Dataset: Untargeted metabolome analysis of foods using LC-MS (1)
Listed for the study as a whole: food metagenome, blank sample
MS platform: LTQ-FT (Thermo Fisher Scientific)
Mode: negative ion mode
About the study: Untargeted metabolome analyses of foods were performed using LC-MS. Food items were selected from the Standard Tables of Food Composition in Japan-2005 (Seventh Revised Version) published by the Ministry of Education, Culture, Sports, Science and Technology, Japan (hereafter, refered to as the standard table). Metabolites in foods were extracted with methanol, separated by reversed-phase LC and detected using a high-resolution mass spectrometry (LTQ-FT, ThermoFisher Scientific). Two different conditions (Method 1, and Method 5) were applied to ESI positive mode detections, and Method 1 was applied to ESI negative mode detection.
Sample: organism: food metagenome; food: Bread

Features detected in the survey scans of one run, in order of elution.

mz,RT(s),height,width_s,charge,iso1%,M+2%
411.235,6126,1.1e4,40,1,23,34
399.252,6126,7.8e3,45,-,-,-
1005.559,6129,4.2e4,25,1,49,-
473.247,6129,3.5e4,13,1,22,24
299.260,6129,2.7e4,23,-,-,-
641.369,6129,1.4e4,15,1,34,-
839.532,6129,1.4e4,33,1,46,23
443.225,6129,1.0e4,40,-,-,-
983.577,6129,8.3e3,15,1,50,-
905.580,6129,7.0e3,37,1,59,34
543.319,6131,1.7e4,15,1,24,-
495.347,6131,1.2e4,42,1,20,45
517.262,6131,7.0e3,45,-,-,-
690.554,6131,6.7e3,33,-,-,-
1015.588,6134,4.1e4,20,1,52,-
371.244,6134,1.3e4,25,-,-,-
852.579,6134,6.6e3,35,1,58,-
821.383,6136,1.8e4,17,1,40,-
993.604,6136,1.7e4,17,1,56,16
527.396,6136,1.4e4,12,1,27,-
1035.666,6136,1.1e4,25,1,53,21
747.568,6136,1.1e4,22,1,29,-
651.397,6136,1.1e4,15,1,25,-
802.562,6136,7.6e3,30,1,43,-
873.561,6136,7.6e3,22,-,-,-
827.591,6139,3.5e4,28,1,47,12
776.547,6139,2.7e4,55,1,41,9
750.531,6139,2.5e4,52,1,43,10
849.560,6139,1.8e4,17,1,45,-
837.561,6139,1.4e4,17,1,38,-
483.276,6139,1.1e4,12,1,26,-
608.319,6139,9.9e3,22,1,31,-
725.487,6139,8.9e3,22,1,40,-
1126.706,6139,8.7e3,20,1,68,-
863.576,6139,8.5e3,17,-,-,-
585.365,6139,7.0e3,15,-,-,-
441.286,6139,6.9e3,15,-,-,-
297.244,6139,6.5e3,17,-,-,-
565.343,6139,6.4e3,17,-,-,-
597.315,6139,6.4e3,17,-,-,-
